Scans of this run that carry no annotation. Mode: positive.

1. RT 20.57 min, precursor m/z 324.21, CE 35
<Mz>212.07 268.12</Mz>
<height>28 1000</height>

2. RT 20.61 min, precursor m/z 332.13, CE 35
<Mz>107.92 151.95 170.01 314.10</Mz>
<height>26 71 87 1000</height>

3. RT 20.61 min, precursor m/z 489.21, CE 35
<Mz>254.27 272.02 290.13 307.40 308.08 401.00 402.54 471.09</Mz>
<height>31 251 597 104 1000 21 21 374</height>

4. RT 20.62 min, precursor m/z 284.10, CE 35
<Mz>151.91</Mz>
<height>1000</height>

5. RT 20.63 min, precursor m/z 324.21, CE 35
<Mz>212.00 268.14</Mz>
<height>34 1000</height>

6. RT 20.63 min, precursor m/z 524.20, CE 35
<Mz>165.00 181.94 217.27 344.32 425.89 489.19 507.12</Mz>
<height>176 1000 36 33 26 20 28</height>

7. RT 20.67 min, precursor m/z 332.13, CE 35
<Mz>107.98 151.96 170.06 314.08</Mz>
<height>26 73 88 1000</height>

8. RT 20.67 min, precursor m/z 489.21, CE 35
<Mz>272.03 290.12 307.97 470.63 471.35 476.90</Mz>
<height>116 593 1000 79 254 22</height>

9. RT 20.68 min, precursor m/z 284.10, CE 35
<Mz>151.91</Mz>
<height>1000</height>

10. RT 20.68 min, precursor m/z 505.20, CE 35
<Mz>143.97 161.96 165.05 181.32 181.98 323.69 342.38 447.24 451.19 486.38 487.36</Mz>
<height>51 1000 34 23 121 131 30 22 38 63 56</height>

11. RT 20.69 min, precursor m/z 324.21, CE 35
<Mz>212.13 268.11</Mz>
<height>32 1000</height>

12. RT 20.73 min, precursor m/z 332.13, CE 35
<Mz>107.93 151.91 170.05 314.11</Mz>
<height>26 67 87 1000</height>

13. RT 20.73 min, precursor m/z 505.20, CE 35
<Mz>144.07 162.01 181.97 196.92 259.23 323.66 324.41 358.39 376.20 403.89 486.36 487.39</Mz>
<height>38 1000 62 25 20 248 24 34 28 26 31 43</height>

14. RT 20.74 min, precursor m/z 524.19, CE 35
<Mz>164.95 182.02 343.85 344.61 425.79</Mz>
<height>78 1000 48 32 27</height>

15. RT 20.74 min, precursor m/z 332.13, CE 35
<Mz>151.97 152.99 169.97 170.97 314.46 315.12</Mz>
<height>36 45 46 44 59 1000</height>

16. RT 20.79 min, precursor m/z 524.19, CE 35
<Mz>164.93 181.99 259.78 343.95 361.82 435.77 506.25</Mz>
<height>141 1000 20 29 45 30 56</height>

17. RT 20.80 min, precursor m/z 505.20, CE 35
<Mz>143.91 161.92 182.05 254.26 258.10 305.95 308.13 309.39 313.06 322.23 323.65 330.90 358.33 375.19 392.08 416.07 447.56 484.93 487.53 488.17 489.13 496.79</Mz>
<height>24 1000 122 23 23 29 49 28 39 48 263 29 62 23 52 62 38 28 100 34 23 28</height>

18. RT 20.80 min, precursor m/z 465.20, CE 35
<Mz>139.82 145.95 157.92 176.01 253.38 254.06 266.12 271.46 272.10 284.22 290.07 307.97 393.02 403.14 411.13 429.09 430.14 439.23 447.18</Mz>
<height>37 288 83 95 28 148 100 110 856 36 477 102 45 32 63 126 83 24 1000</height>

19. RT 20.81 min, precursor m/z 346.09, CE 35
<Mz>108.81 172.22 183.91 199.04 207.85 209.00 214.15 217.05 227.17 240.03 271.23 274.43 300.18 300.90 304.81 310.18 314.16 316.86 327.27 328.22 337.10 339.67</Mz>
<height>59 35 464 67 45 91 246 51 122 38 64 50 50 84 80 131 144 36 141 1000 38 90</height>

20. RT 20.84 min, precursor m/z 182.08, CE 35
<Mz>136.01 164.90</Mz>
<height>241 1000</height>

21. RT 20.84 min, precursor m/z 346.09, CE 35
<Mz>116.07 183.92 196.99 208.21 213.99 227.12 230.93 232.18 249.52 256.13 271.17 286.21 299.98 304.59 310.27 314.17 327.58 328.22 328.99 330.97 334.59 339.76</Mz>
<height>58 1000 44 48 121 295 143 55 43 84 55 106 57 51 71 65 190 931 94 58 123 408</height>

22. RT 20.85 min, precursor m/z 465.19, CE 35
<Mz>139.89 145.99 158.12 176.05 193.87 247.98 253.95 258.76 271.44 272.12 289.99 303.14 308.07 330.26 335.00 349.07 367.10 375.22 401.18 411.62 429.20 447.19</Mz>
<height>44 266 88 80 28 28 259 33 123 737 589 53 103 28 30 21 37 29 97 26 78 1000</height>

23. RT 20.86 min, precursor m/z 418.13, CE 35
<Mz>122.93 128.83 131.91 135.92 147.00 164.93 176.26 182.00 237.15 299.21 313.73 314.34 319.12 320.04 336.04 343.20 350.58 373.35 374.10 398.15 399.80 408.91</Mz>
<height>38 21 96 38 50 212 24 1000 61 32 33 26 23 40 24 41 48 28 41 51 145 51</height>

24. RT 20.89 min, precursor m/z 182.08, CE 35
<Mz>135.95 164.91</Mz>
<height>242 1000</height>

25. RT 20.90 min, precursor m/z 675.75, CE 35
<Mz>294.93 391.11 428.93 431.20 438.37 452.88 494.26 542.84 559.56 631.31 639.02 654.98 657.22 658.55 661.07</Mz>
<height>463 292 152 292 509 307 168 199 354 532 431 431 152 1000 612</height>

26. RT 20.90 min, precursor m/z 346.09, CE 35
<Mz>166.84 183.97 193.94 198.93 204.30 214.06 227.02 285.96 297.01 299.18 300.07 301.19 301.97 309.99 314.27 317.52 325.05 327.12 328.16 334.26 337.01 339.79</Mz>
<height>69 1000 64 118 110 181 646 199 91 84 154 131 92 158 69 102 68 206 940 116 88 481</height>

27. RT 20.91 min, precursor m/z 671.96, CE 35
<Mz>310.47 367.13 465.17 473.34 491.28 513.15 537.82 583.11 601.52 609.17</Mz>
<height>408 361 1000 457 203 398 174 472 219 251</height>

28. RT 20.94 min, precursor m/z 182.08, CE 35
<Mz>135.95 164.87</Mz>
<height>244 1000</height>

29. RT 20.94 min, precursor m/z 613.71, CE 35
<Mz>211.07 295.08 306.43 307.32 334.89 349.37 355.13 368.64 395.92 397.34 422.32 432.24 455.17 466.23 473.38 484.15 515.15 517.17 523.05 568.76 595.20 597.48</Mz>
<height>89 62 167 192 102 80 582 113 120 73 171 108 105 193 72 1000 130 84 91 87 243 150</height>

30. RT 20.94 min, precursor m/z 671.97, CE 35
<Mz>291.11 366.76 429.87 481.15 482.51 490.88 509.35 510.03 513.28 540.13 573.88 598.66 624.94 626.29 627.15 629.18 652.77</Mz>
<height>155 201 110 523 235 579 268 189 200 268 357 892 155 211 194 460 1000</height>

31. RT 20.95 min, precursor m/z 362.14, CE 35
<Mz>130.06 146.93 148.01 165.18 181.95 182.85 199.96 215.20 255.98 260.02 272.15 274.02 281.02 307.04 315.52 316.42 318.12 320.92 343.98 345.08 352.59 356.51</Mz>
<height>39 36 166 64 1000 41 801 92 39 81 46 44 36 52 127 284 110 40 365 92 73 58</height>

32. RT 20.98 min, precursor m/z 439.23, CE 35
<Mz>146.11 272.20 290.01 307.92 376.08 420.58 421.34 422.16</Mz>
<height>51 23 285 1000 21 57 129 101</height>

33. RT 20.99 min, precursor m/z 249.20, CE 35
<Mz>100.84 114.92 116.96 122.97 135.12 144.87 151.04 158.99 172.99 174.97 189.05 193.12 202.99 205.18 212.84 219.06 220.96 222.47 230.95 231.93 234.80 240.60</Mz>
<height>93 447 125 23 33 35 30 22 1000 91 52 36 80 25 60 23 69 22 354 74 23 74</height>

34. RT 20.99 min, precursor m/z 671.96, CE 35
<Mz>314.38 327.35 346.14 371.27 376.50 387.23 413.28 463.68 481.48 573.15 573.79 599.32 653.63 655.37</Mz>
<height>323 325 327 140 344 651 385 468 604 349 323 1000 365 263</height>

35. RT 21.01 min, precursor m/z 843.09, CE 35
<Mz>565.16 579.34 598.98 661.34 681.47 711.40 824.90</Mz>
<height>1000 301 346 410 977 663 718</height>

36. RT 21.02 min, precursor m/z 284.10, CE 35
<Mz>151.93</Mz>
<height>1000</height>

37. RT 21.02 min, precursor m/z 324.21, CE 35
<Mz>212.01 268.10</Mz>
<height>38 1000</height>

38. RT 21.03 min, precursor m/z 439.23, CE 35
<Mz>145.94 254.22 272.20 289.99 308.03 310.14 393.31 421.29 422.18</Mz>
<height>42 31 33 347 1000 35 49 123 36</height>

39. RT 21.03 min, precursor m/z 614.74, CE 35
<Mz>217.03 307.41 354.08 355.84 357.14 380.98 411.15 414.01 422.76 434.01 463.28 482.19 482.98 484.05 485.20 486.45 514.18 569.24 571.47 594.22 595.94 596.62</Mz>
<height>139 773 247 1000 255 202 272 124 182 624 247 298 131 180 411 247 107 279 155 214 822 246</height>

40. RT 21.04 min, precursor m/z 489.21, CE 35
<Mz>146.05 244.92 272.04 290.04 308.06 339.40 360.17 374.07 437.80 470.22 471.22 472.28</Mz>
<height>31 46 268 704 1000 28 21 24 27 118 862 23</height>

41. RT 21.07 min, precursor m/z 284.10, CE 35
<Mz>151.91</Mz>
<height>1000</height>

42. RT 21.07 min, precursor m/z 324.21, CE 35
<Mz>212.07 268.10</Mz>
<height>31 1000</height>

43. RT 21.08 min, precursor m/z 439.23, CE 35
<Mz>272.03 289.97 307.96 392.94 420.64 421.31 422.02</Mz>
<height>28 396 1000 27 41 64 24</height>

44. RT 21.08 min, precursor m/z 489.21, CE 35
<Mz>254.06 272.00 290.01 307.96 315.01 322.95 354.98 356.12 360.19 374.37 393.49 398.96 442.87 470.48 471.24 476.99</Mz>
<height>41 69 303 730 36 35 41 35 25 34 55 40 23 250 1000 109</height>

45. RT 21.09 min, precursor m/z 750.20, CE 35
<Mz>467.36 524.72 569.29 601.00 652.08 653.92 732.31</Mz>
<height>138 191 106 331 1000 676 270</height>

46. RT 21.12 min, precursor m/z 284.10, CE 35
<Mz>151.90</Mz>
<height>1000</height>

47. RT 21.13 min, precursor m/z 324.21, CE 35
<Mz>212.15 268.08</Mz>
<height>34 1000</height>

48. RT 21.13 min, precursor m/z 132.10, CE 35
<Mz>85.86</Mz>
<height>1000</height>

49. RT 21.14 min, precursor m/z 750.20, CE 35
<Mz>520.05 568.83 621.47 651.81 709.03</Mz>
<height>742 999 330 1000 323</height>

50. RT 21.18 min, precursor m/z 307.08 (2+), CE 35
<Mz>129.96 130.94 131.94 175.96 231.08 242.68 246.65 260.71 269.65 275.61 289.10 298.55 299.22 355.13 356.17 381.08 409.11 410.10 466.06 484.12 485.21 538.16</Mz>
<height>836 37 89 27 24 301 23 28 343 517 34 759 109 1000 96 61 100 24 41 502 111 156</height>

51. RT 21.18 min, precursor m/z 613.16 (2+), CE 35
<Mz>355.09 409.16 466.17 484.11 538.22 595.17</Mz>
<height>822 30 63 1000 30 199</height>

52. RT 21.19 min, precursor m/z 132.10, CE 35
<Mz>85.89</Mz>
<height>1000</height>

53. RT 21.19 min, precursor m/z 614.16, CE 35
<Mz>355.09 356.05 409.14 410.19 467.14 484.16 485.17 539.31 596.19</Mz>
<height>567 808 39 47 65 325 1000 26 356</height>

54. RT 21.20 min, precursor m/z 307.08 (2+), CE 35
<Mz>129.88 131.14 132.02 175.96 179.06 242.65 243.63 260.42 269.69 270.62 275.63 291.22 298.64 299.66 355.08 356.07 381.04 409.12 484.12 485.09 486.09 538.25</Mz>
<height>920 39 99 30 38 371 31 40 361 42 486 38 891 85 1000 146 72 124 589 126 37 134</height>

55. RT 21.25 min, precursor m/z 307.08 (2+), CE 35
<Mz>129.87 131.00 131.93 175.95 231.09 242.47 243.15 260.48 269.65 275.58 289.06 298.50 299.18 355.08 356.17 381.17 409.19 466.11 484.12 485.20 538.14</Mz>
<height>887 32 56 22 30 241 58 37 357 397 20 866 96 1000 44 54 132 30 678 62 151</height>

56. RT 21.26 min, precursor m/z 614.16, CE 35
<Mz>355.07 356.16 409.17 410.15 467.13 484.10 485.19 539.27 596.21</Mz>
<height>488 522 25 23 60 374 1000 42 252</height>

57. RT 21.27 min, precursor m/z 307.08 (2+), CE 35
<Mz>129.86 130.99 132.02 175.89 179.08 231.01 242.62 246.52 269.68 275.64 289.28 298.51 299.24 355.10 356.06 357.20 381.07 409.06 466.21 484.08 485.07 538.22</Mz>
<height>963 46 62 27 38 32 345 33 370 446 29 672 244 1000 106 50 57 110 38 592 93 156</height>

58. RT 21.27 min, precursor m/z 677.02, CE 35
<Mz>334.07 370.09 399.12 526.52 539.13 545.80 561.50 578.70 605.70 627.55 632.90 658.54 659.31</Mz>
<height>348 244 284 282 401 108 321 295 108 533 218 968 1000</height>

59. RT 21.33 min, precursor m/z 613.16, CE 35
<Mz>355.07 356.06 409.27 410.20 466.18 467.21 484.13 485.12 539.13 596.12</Mz>
<height>454 543 20 35 22 52 305 1000 35 267</height>

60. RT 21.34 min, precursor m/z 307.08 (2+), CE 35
<Mz>129.88 130.86 131.96 179.01 231.06 242.70 260.70 269.69 275.60 298.59 299.70 355.11 356.08 357.16 380.99 409.17 466.09 484.10 485.10 538.18 539.17</Mz>
<height>930 34 39 23 23 365 43 372 492 1000 35 985 122 49 46 83 25 598 120 147 45</height>

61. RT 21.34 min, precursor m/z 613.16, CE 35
<Mz>355.10 356.04 357.17 411.16 468.18 484.09 485.35 486.11 540.21 597.13</Mz>
<height>148 130 711 36 38 65 190 1000 40 259</height>

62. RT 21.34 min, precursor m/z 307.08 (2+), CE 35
<Mz>129.85 130.90 132.00 179.02 243.12 270.18 276.18 289.95 299.04 299.78 355.18 356.09 357.13 382.06 409.09 410.22 411.17 484.12 485.15 486.20 539.14 540.26</Mz>
<height>1000 202 40 120 336 397 584 48 888 363 478 476 339 35 41 77 42 123 484 202 148 66</height>

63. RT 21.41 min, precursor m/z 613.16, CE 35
<Mz>355.11 356.08 357.02 411.19 468.17 484.10 485.27 486.15 540.20 596.65 597.26</Mz>
<height>159 135 681 38 54 101 183 1000 28 39 201</height>

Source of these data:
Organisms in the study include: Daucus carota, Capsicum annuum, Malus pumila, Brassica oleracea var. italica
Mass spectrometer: LTQ-FT (Thermo Fisher Scientific)
Sample: organism: Solanum melongena; tissue: fruit; isolate: KDRI2022_SE62_KP006
Study: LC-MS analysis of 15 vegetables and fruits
